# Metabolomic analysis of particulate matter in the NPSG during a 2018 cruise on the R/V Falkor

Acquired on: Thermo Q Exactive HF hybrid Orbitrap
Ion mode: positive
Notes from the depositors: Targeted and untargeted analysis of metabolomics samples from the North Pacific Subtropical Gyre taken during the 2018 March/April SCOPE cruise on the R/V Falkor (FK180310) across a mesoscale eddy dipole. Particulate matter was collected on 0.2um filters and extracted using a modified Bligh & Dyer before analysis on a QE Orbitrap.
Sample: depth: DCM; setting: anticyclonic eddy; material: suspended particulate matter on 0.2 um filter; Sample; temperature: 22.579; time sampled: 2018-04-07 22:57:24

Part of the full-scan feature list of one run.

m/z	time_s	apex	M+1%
147.092	136	5.8e4	-
231.123	137	1.4e5	-
108.905	137	1.0e5	-
120.973	137	7.1e4	-
142.086	137	6.6e4	-
130.134	137	5.7e4	-
288.144	137	5.3e4	-
107.050	137	5.1e4	-
198.053	138	1.9e5	-
354.051	138	6.5e4	-
203.184	138	6.4e4	-
402.249	138	5.9e4	-
138.099	138	5.4e4	-
157.170	138	5.0e4	-
358.222	141	6.4e4	-
164.107	141	6.2e4	-
323.186	141	5.7e4	-
464.286	141	5.4e4	-
462.270	141	5.2e4	-
135.097	142	1.1e5	-
313.045	142	5.8e4	-
182.082	142	4.3e4	-
251.985	143	6.1e4	-
355.174	143	4.8e4	-
114.559	144	6.0e4	-
259.154	144	5.2e4	-
193.086	146	4.8e4	-
314.184	146	4.4e4	-
345.191	147	4.8e4	-
248.186	148	4.9e4	-
167.154	148	4.8e4	-
188.092	148	4.2e4	-
359.206	148	4.0e4	-
151.092	149	6.9e4	-
197.122	150	6.1e4	-
110.105	150	4.9e4	-
235.132	150	5.4e4	-
374.254	150	4.2e4	-
258.170	151	5.4e4	-
157.122	151	4.8e4	-
97.040	153	1.7e5	-
96.045	153	7.7e4	-
221.154	153	5.5e4	-
362.254	153	5.5e4	-
365.237	153	5.5e4	-
265.143	153	5.1e4	-
243.207	153	4.7e4	-
313.996	154	6.4e4	-
167.118	154	5.4e4	-
161.133	154	5.4e4	-
168.096	155	5.5e4	-
214.108	156	5.4e4	-
321.211	156	4.9e4	-
297.206	157	7.2e4	-
152.082	157	5.3e4	-
220.154	157	4.6e4	-
478.301	157	4.4e4	-
271.116	158	1.2e5	-
464.286	158	6.0e4	-
394.208	158	5.8e4	-
107.050	158	5.7e4	-
307.195	158	5.6e4	-
295.153	158	5.2e4	-
494.296	158	5.0e4	-
236.149	158	4.9e4	-
385.184	159	5.6e4	-
169.069	159	5.0e4	-
140.071	159	4.6e4	-
406.280	159	4.3e4	-
110.069	160	5.4e4	-
234.077	161	1.3e5	-
131.075	161	1.0e5	-
230.175	161	5.2e4	-
117.103	161	4.8e4	-
175.039	161	7.5e4	-
420.223	161	6.2e4	-
241.003	161	4.1e4	-
253.107	162	6.7e4	-
462.270	162	4.6e4	-
351.221	162	4.4e4	-
369.189	163	6.6e4	-
452.249	163	6.1e4	-
359.206	163	5.6e4	-
152.107	164	1.2e5	-
85.029	164	4.9e4	-
239.089	164	4.8e4	-
295.153	165	4.5e4	-
85.077	166	8.1e4	-
148.097	166	6.9e4	-
359.168	166	5.6e4	-
189.132	166	5.5e4	-
171.121	167	6.9e4	-
106.066	167	4.6e4	-
321.211	168	6.1e4	-
137.133	168	5.5e4	-
365.237	168	5.2e4	-
367.094	168	4.9e4	-
140.079	169	5.3e4	-
236.149	170	4.5e4	-
233.186	171	7.6e4	-
340.197	171	7.0e4	-
448.291	171	6.1e4	-
476.285	171	4.5e4	-
101.071	172	6.4e4	-
406.207	172	5.7e4	-
278.211	172	5.4e4	-
345.190	172	4.6e4	-
124.112	173	1.7e5	-
220.154	173	5.4e4	-
221.154	173	5.3e4	-
369.227	173	4.2e4	-
142.123	174	2.1e5	-
87.056	174	1.1e5	-
327.142	174	7.5e4	-
387.200	174	5.1e4	-
97.102	175	6.3e4	-
274.140	176	7.9e4	-
339.180	178	5.6e4	-
121.966	179	5.3e4	-
248.186	179	4.8e4	-
279.158	179	4.5e4	-
232.191	180	7.7e4	-
83.086	180	6.0e4	-
142.086	180	5.6e4	-
310.310	180	4.6e4	-
147.984	181	6.3e4	-
476.286	182	5.0e4	-
88.040	182	4.6e4	-
270.134	183	7.8e4	-
186.944	183	6.9e4	-
235.132	183	5.5e4	-
336.166	183	4.7e4	-
237.911	184	6.4e4	-
355.174	184	6.3e4	-
251.985	184	5.9e4	-
247.167	184	5.6e4	-
142.052	184	5.4e4	-
383.205	184	5.4e4	-
220.154	184	5.2e4	-
93.045	185	8.0e4	-
309.169	185	5.8e4	-
265.142	185	5.7e4	-
223.169	185	4.6e4	-
98.061	187	9.6e4	-
300.181	187	5.8e4	-
181.031	187	5.8e4	-
354.051	187	5.4e4	-
284.149	187	5.0e4	-
195.081	189	9.1e4	-
236.149	189	5.4e4	-
365.237	189	4.9e4	-
367.094	192	1.0e5	-
281.174	192	7.5e4	-
362.254	192	7.3e4	-
271.190	192	7.1e4	-
268.154	192	6.6e4	-
420.223	192	6.4e4	-
125.079	192	6.3e4	-
464.286	192	6.1e4	-
452.250	192	6.0e4	-
205.122	192	5.9e4	-
140.079	192	5.6e4	-
107.050	192	5.6e4	-
212.136	192	5.4e4	-
321.211	192	5.4e4	-
140.107	192	5.3e4	-
379.216	192	5.1e4	-
172.091	193	9.5e4	-
154.080	193	8.3e4	-
118.123	193	6.3e4	-
187.144	193	6.1e4	-
103.087	194	2.1e5	-
140.082	194	1.9e5	-
383.153	194	1.6e5	-
113.071	194	1.4e5	-
116.119	194	1.2e5	-
143.082	194	1.0e5	-
117.103	194	7.7e4	-
97.102	194	5.4e4	-
253.106	194	5.3e4	-
363.221	196	5.9e4	-
126.092	196	5.4e4	-
258.170	196	4.8e4	-
313.126	197	6.6e4	-
257.101	197	6.3e4	-
165.071	197	6.3e4	-
181.031	197	5.5e4	-
354.051	197	5.2e4	-
193.086	197	5.2e4	-
239.089	197	4.7e4	-
307.195	198	5.3e4	-
235.132	199	4.6e4	-
209.102	200	6.1e4	-
256.264	200	5.2e4	-
362.181	202	7.6e4	-
137.133	202	7.1e4	-
147.984	202	4.8e4	-
196.091	203	2.2e5	-
151.092	203	1.4e5	-
218.073	203	7.7e4	-
110.069	203	5.0e4	-
117.103	203	4.6e4	-
313.045	203	4.4e4	-
197.097	204	8.5e4	-
180.121	207	6.1e4	-
142.052	207	5.3e4	-
172.133	208	5.6e4	-
367.094	208	5.2e4	-
265.143	208	4.9e4	-
478.301	208	4.7e4	-
268.104	209	1.5e5	-
128.107	209	7.6e4	-
345.191	209	6.1e4	-
385.184	209	5.6e4	-
398.239	209	5.2e4	-
88.040	209	5.0e4	-
140.107	209	4.4e4	-
365.237	210	4.8e4	-
274.129	210	4.7e4	-
236.149	211	5.2e4	-
142.123	211	5.1e4	-
240.142	211	4.8e4	-
343.212	212	5.9e4	-
128.071	213	1.0e5	-
273.089	213	7.6e4	-
149.060	213	5.8e4	-
85.029	213	5.4e4	-
214.107	213	5.3e4	-
90.092	213	5.3e4	-
142.086	213	5.1e4	-
221.154	217	5.1e4	-
97.040	218	5.0e4	-
241.004	218	4.6e4	-
147.984	219	4.8e4	-
115.087	222	1.1e5	-
200.128	222	5.9e4	-
248.186	222	5.4e4	-
278.212	222	5.0e4	-
221.154	224	5.6e4	-
97.102	224	5.4e4	-
336.238	225	6.9e4	-
259.154	225	6.6e4	-
420.223	225	5.6e4	-
371.206	225	5.3e4	-
214.107	225	5.2e4	-
195.102	227	2.1e5	-
267.159	227	2.0e5	-
149.096	227	1.7e5	-
223.133	227	1.7e5	-
237.149	227	1.6e5	-
122.071	227	1.2e5	-
251.164	227	1.1e5	-
367.094	227	1.1e5	-
179.143	227	1.1e5	-
207.138	227	1.1e5	-
159.117	227	1.1e5	-
221.117	227	1.0e5	-
266.223	227	1.0e5	-
113.071	227	1.0e5	-
311.147	227	1.0e5	-
101.071	227	8.4e4	-
161.133	227	7.9e4	-
152.082	227	7.6e4	-
281.174	227	7.6e4	-
147.080	227	7.5e4	-
345.191	227	7.4e4	-
251.985	227	7.2e4	-
138.103	227	7.2e4	-
218.103	227	7.0e4	-
359.206	227	7.0e4	-
205.122	227	6.9e4	-
241.004	227	6.6e4	-
247.166	227	6.6e4	-
121.030	227	6.5e4	-
321.210	227	6.4e4	-
355.174	227	6.4e4	-
117.103	227	6.2e4	-
323.186	227	6.2e4	-
363.221	227	6.2e4	-
274.129	227	6.2e4	-
332.243	227	6.1e4	-
279.159	227	6.0e4	-
287.185	227	5.2e4	-
157.170	227	5.2e4	-
433.094	228	1.5e5	-
177.127	228	1.4e5	-
165.128	228	1.0e5	-
141.114	228	9.6e4	-
235.132	228	7.1e4	-
244.191	228	6.5e4	-
466.265	228	6.4e4	-
339.180	228	6.4e4	-
309.169	228	6.3e4	-
315.301	228	6.2e4	-
394.208	228	6.0e4	-
494.296	228	5.7e4	-
240.142	228	5.4e4	-
462.270	228	4.8e4	-
230.175	228	4.8e4	-
449.089	229	1.5e5	-
120.033	229	1.5e5	-
525.086	229	7.5e4	-
258.170	229	7.0e4	-
166.046	229	5.5e4	-
118.123	229	5.3e4	-
212.136	230	6.1e4	-
144.138	230	8.7e4	-
153.102	231	6.2e4	-
151.092	231	5.3e4	-
172.116	232	7.0e4	-
244.118	232	6.4e4	-
96.045	232	5.0e4	-
317.160	233	7.7e4	-
464.286	233	6.3e4	-
452.249	233	6.2e4	-
220.154	233	5.5e4	-
383.205	233	5.3e4	-
128.107	233	5.2e4	-
147.984	233	4.9e4	-
187.144	234	6.9e4	-
385.221	234	5.6e4	-
110.069	234	4.8e4	-
131.070	235	1.6e5	-
365.237	235	5.1e4	-
114.055	235	5.1e4	-
140.079	236	6.1e4	-
200.128	236	4.9e4	-
87.056	236	4.7e4	-
359.207	238	5.7e4	-
64.017	238	5.0e4	-
126.092	239	5.3e4	-
358.222	240	5.6e4	-
184.097	240	7.1e4	-
122.105	240	7.1e4	-
406.207	240	5.9e4	-
214.107	241	6.2e4	-
119.069	243	7.4e4	-
338.181	243	7.4e4	-
100.040	243	5.2e4	-
281.174	243	5.0e4	-
115.070	243	4.9e4	-
134.090	244	8.1e4	-
139.086	244	6.6e4	-
133.084	244	5.7e4	-
181.031	245	5.9e4	-
135.097	245	5.8e4	-
462.270	245	5.4e4	-
313.045	245	4.8e4	-
257.102	247	5.3e4	-
359.168	247	5.3e4	-
309.169	247	5.3e4	-
307.195	247	5.3e4	-
231.116	248	6.9e4	-
137.107	248	5.7e4	-
241.003	248	4.7e4	-
120.973	248	4.6e4	-
84.045	249	4.6e4	-
88.040	250	5.7e4	-
147.984	251	5.3e4	-
200.092	251	5.3e4	-
494.297	251	4.6e4	-
157.122	251	5.8e4	-
369.189	251	5.6e4	-
71.050	251	5.4e4	-
110.069	251	5.4e4	-
101.071	251	5.1e4	-
122.105	252	8.0e4	-
146.118	252	6.3e4	-
343.212	252	5.0e4	-
236.149	254	8.3e4	-
274.129	254	5.7e4	-
256.264	254	5.4e4	-
137.046	255	2.0e5	-
177.091	255	1.0e5	-
265.143	255	7.5e4	-
406.208	255	6.2e4	-
379.216	255	5.8e4	-
243.207	255	5.7e4	-
117.103	255	5.4e4	-
244.118	255	5.1e4	-
262.129	255	5.1e4	-
166.046	255	4.7e4	-
255.123	256	1.8e5	-
158.118	256	1.4e5	-
183.138	256	1.0e5	-
237.112	256	6.9e4	-
188.092	256	6.2e4	-
110.105	256	6.2e4	-
256.154	256	5.4e4	-
345.191	256	5.3e4	-
200.128	256	4.9e4	-
167.154	256	4.8e4	-
237.911	256	4.8e4	-
107.050	257	5.9e4	-
162.076	257	5.7e4	-
140.143	257	5.6e4	-
142.052	257	5.1e4	-
313.143	257	4.3e4	-
363.221	258	6.5e4	-
193.086	258	6.0e4	-
